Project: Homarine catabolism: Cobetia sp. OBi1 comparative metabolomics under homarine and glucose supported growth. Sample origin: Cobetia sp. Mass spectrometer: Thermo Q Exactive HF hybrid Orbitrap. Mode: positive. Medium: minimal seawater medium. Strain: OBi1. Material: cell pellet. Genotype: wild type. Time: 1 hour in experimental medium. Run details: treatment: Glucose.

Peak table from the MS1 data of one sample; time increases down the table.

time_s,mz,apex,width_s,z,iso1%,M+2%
922,406.146,1.2e4,9,-,-,-
923,86.097,3.6e4,47,-,-,-
923,276.130,2.1e4,27,-,-,-
926,716.264,3.9e4,13,1,41,-
926,180.088,2.0e4,13,-,-,-
926,255.151,7.6e3,23,-,-,-
928,603.025,5.5e4,14,1,19,-
928,405.010,2.5e4,15,-,-,-
928,625.007,2.3e4,14,-,-,-
928,581.042,1.1e4,11,-,-,-
928,422.036,8.9e3,16,-,-,-
930,184.145,1.3e4,30,-,-,-
932,254.148,7.5e4,27,-,-,-
933,547.166,2.2e4,12,-,-,-
933,183.161,8.9e3,188,-,-,-
935,525.183,3.9e4,12,1,26,-
935,169.134,1.5e4,36,-,-,-
935,188.128,7.9e3,23,-,-,-
936,240.918,7.9e3,35,-,-,-
937,123.081,8.7e3,17,-,-,-
937,123.007,7.8e3,67,-,-,-
938,147.076,7.5e4,4,-,-,-
938,161.092,2.9e4,7,-,-,-
940,187.108,6.2e4,27,-,-,-
940,205.132,1.1e4,25,-,-,-
941,264.072,9.6e3,21,-,-,-
941,505.988,7.9e3,14,-,-,-
942,248.098,8.1e4,26,-,-,-
942,75.092,4.1e4,22,-,-,-
942,120.056,2.7e4,16,-,-,-
942,124.076,2.1e4,50,-,-,-
942,156.113,2.0e4,38,-,-,-
942,75.094,1.1e4,112,-,-,-
942,126.078,1.0e4,12,-,-,-
942,219.048,9.0e3,89,-,-,-
942,169.097,8.8e3,27,-,-,-
942,166.071,8.7e3,18,-,-,-
942,122.060,8.1e3,47,-,-,-
942,137.071,7.9e3,36,-,-,-
943,96.056,5.0e4,18,-,-,-
943,69.045,2.8e4,26,-,-,-
943,267.130,2.0e4,24,-,-,-
943,85.051,1.8e4,19,-,-,-
943,106.066,1.7e4,15,-,-,-
943,242.090,1.6e4,22,-,-,-
943,248.124,1.6e4,19,-,-,-
943,266.096,1.5e4,17,-,-,-
943,288.091,1.3e4,24,-,-,-
943,120.081,1.2e4,13,-,-,-
943,134.097,1.1e4,33,-,-,-
943,137.057,1.0e4,11,-,-,-
943,121.051,8.0e3,5,-,-,-
944,82.066,9.1e3,29,-,-,-
944,273.254,7.8e3,145,-,-,-
944,108.045,7.7e3,4,-,-,-
945,70.041,9.7e3,15,-,-,-
947,536.166,8.7e3,58,-,-,-
947,150.091,7.7e3,47,-,-,-
947,151.097,7.6e3,29,-,-,-
948,139.087,1.7e4,39,-,-,-
948,97.051,8.8e3,16,-,-,-
948,261.121,8.1e3,57,-,-,-
950,79.990,9.2e3,74,-,-,-
950,702.248,8.6e3,8,-,-,-
952,141.114,7.7e3,14,-,-,-
953,141.102,2.0e4,51,-,-,-
953,159.113,8.8e3,48,-,-,-
956,126.092,8.6e3,84,-,-,-
958,184.889,1.3e4,43,-,-,-
958,203.934,7.6e3,20,-,-,-
959,265.112,3.5e4,61,-,-,-
959,126.055,8.5e3,48,-,-,-
959,240.884,7.6e3,31,-,-,-
960,114.559,1.1e4,99,-,-,-
960,60.067,7.9e3,28,-,-,-
963,202.918,8.2e3,14,-,-,-
964,122.071,6.3e4,81,-,-,-
964,290.975,8.6e3,8,-,-,-
965,391.961,1.7e4,133,-,-,-
965,116.127,1.2e4,61,-,-,-
969,270.129,1.2e4,73,-,-,-
969,492.324,8.2e3,36,-,-,-
970,162.907,1.6e4,81,-,-,-
971,210.197,1.8e4,290,-,-,-
971,646.220,8.8e3,7,-,-,-
971,134.118,7.7e3,52,-,-,-
978,380.895,9.2e3,55,-,-,-
979,192.062,7.8e3,42,-,-,-
980,254.939,8.6e3,33,-,-,-
980,121.973,7.6e3,22,-,-,-
982,193.134,8.2e3,29,-,-,-
982,197.009,8.1e3,35,-,-,-
988,158.915,1.7e4,10,-,-,-
989,535.188,1.3e4,13,-,-,-
989,180.898,1.3e4,10,-,-,-
989,199.942,1.1e4,9,-,-,-
992,153.090,4.8e4,5,-,-,-
992,138.055,3.7e4,4,-,-,-
992,244.024,2.5e4,4,-,-,-
992,98.080,2.0e4,11,-,-,-
992,80.948,1.6e4,6,-,-,-
992,131.082,1.3e4,118,-,-,-
992,223.945,1.1e4,13,-,-,-
992,128.082,9.1e3,21,-,-,-
992,93.074,8.7e3,12,-,-,-
992,76.040,8.7e3,26,-,-,-
992,136.087,8.4e3,20,-,-,-
997,85.051,1.8e4,12,-,-,-
997,106.065,1.4e4,16,-,-,-
997,261.121,1.0e4,13,-,-,-
997,97.051,1.0e4,22,-,-,-
997,140.143,9.1e3,19,-,-,-
997,156.138,8.7e3,58,-,-,-
997,128.143,8.2e3,19,-,-,-
998,120.056,2.5e4,13,-,-,-
999,222.921,8.9e3,6,-,-,-
999,219.048,8.7e3,44,-,-,-
999,324.077,8.6e3,11,-,-,-
1000,115.087,6.6e4,146,-,-,-
1000,73.085,1.0e4,76,-,-,-
1000,148.112,9.6e3,90,-,-,-
1000,141.113,7.7e3,13,-,-,-
1001,144.081,1.2e4,20,-,-,-
1002,77.039,7.8e3,7,-,-,-
1002,61.042,7.6e3,71,-,-,-
1004,397.974,7.9e3,49,-,-,-
1005,286.249,9.6e3,361,-,-,-
1005,252.046,8.5e3,14,-,-,-
1006,66.035,8.3e3,111,-,-,-
1008,147.977,8.8e3,9,-,-,-
1009,268.151,2.2e4,24,-,-,-
1009,62.049,7.8e3,57,-,-,-
1010,112.112,9.3e3,42,-,-,-
1011,230.158,2.5e4,23,-,-,-
1011,61.061,1.1e4,56,-,-,-
1011,552.871,8.0e3,40,-,-,-
1012,140.071,1.7e4,27,-,-,-
1014,247.178,4.4e4,25,-,-,-
1014,400.888,4.3e4,169,-,-,-
1014,290.145,3.8e4,24,-,-,-
1014,474.894,1.9e4,151,-,-,-
1014,189.135,1.7e4,50,-,-,-
1014,308.143,1.3e4,23,-,-,-
1014,290.171,1.2e4,24,-,-,-
1014,82.066,8.9e3,31,-,-,-
1014,416.861,8.7e3,84,-,-,-
1014,184.075,8.3e3,27,-,-,-
1014,167.107,7.7e3,8,-,-,-
1015,175.108,2.7e4,22,-,-,-
1015,399.891,1.4e4,131,-,-,-
1015,242.999,1.0e4,199,-,-,-
1015,157.097,8.9e3,26,-,-,-
1015,183.975,8.9e3,197,-,-,-
1015,156.138,8.3e3,50,-,-,-
1015,252.940,7.9e3,32,-,-,-
1016,228.171,8.5e3,13,-,-,-
1017,140.126,1.2e4,347,-,-,-
1017,246.243,9.1e3,120,-,-,-
1018,159.085,8.6e3,13,-,-,-
1020,429.016,1.5e4,220,-,-,-
1020,60.067,9.6e3,45,-,-,-
1021,144.102,3.3e4,30,-,-,-
1021,335.978,1.7e4,191,-,-,-
1021,469.938,1.3e4,12,-,-,-
1021,317.078,7.6e3,15,-,-,-
1022,478.865,1.3e4,149,-,-,-
1022,196.013,1.2e4,214,-,-,-
1022,123.081,1.1e4,169,-,-,-
1022,382.877,1.1e4,172,-,-,-
1022,117.139,9.0e3,189,-,-,-
1022,383.400,7.6e3,13,-,-,-
1023,422.869,9.1e3,34,-,-,-
1023,156.102,7.7e3,7,-,-,-
1024,158.922,8.9e3,268,-,-,-
1025,140.107,7.8e3,26,-,-,-
1026,401.887,1.2e4,64,-,-,-
1026,111.081,8.0e3,68,-,-,-
1026,167.107,7.9e3,11,-,-,-
1027,96.064,8.1e3,71,-,-,-
1028,428.037,8.6e3,14,-,-,-
1029,298.902,8.5e3,36,-,-,-
1031,128.082,8.0e3,69,-,-,-
1032,456.027,1.1e4,190,-,-,-
1033,180.904,1.2e4,118,-,-,-
1035,106.066,8.3e3,20,-,-,-
1037,250.941,8.7e3,88,-,-,-
1037,145.097,8.5e3,141,-,-,-
1039,324.077,9.2e3,23,-,-,-
1039,422.869,9.1e3,19,-,-,-
1039,223.945,7.9e3,14,-,-,-
1040,240.143,8.1e3,17,-,-,-
1041,252.046,8.3e3,34,-,-,-
1046,664.230,9.1e3,10,-,-,-
1051,150.091,8.1e3,104,-,-,-
1054,279.915,1.2e4,12,-,-,-
1054,164.128,9.0e3,41,-,-,-
1054,306.852,8.9e3,9,-,-,-
1054,268.993,8.6e3,16,-,-,-
1054,72.045,8.1e3,59,-,-,-
1054,159.076,7.7e3,17,-,-,-
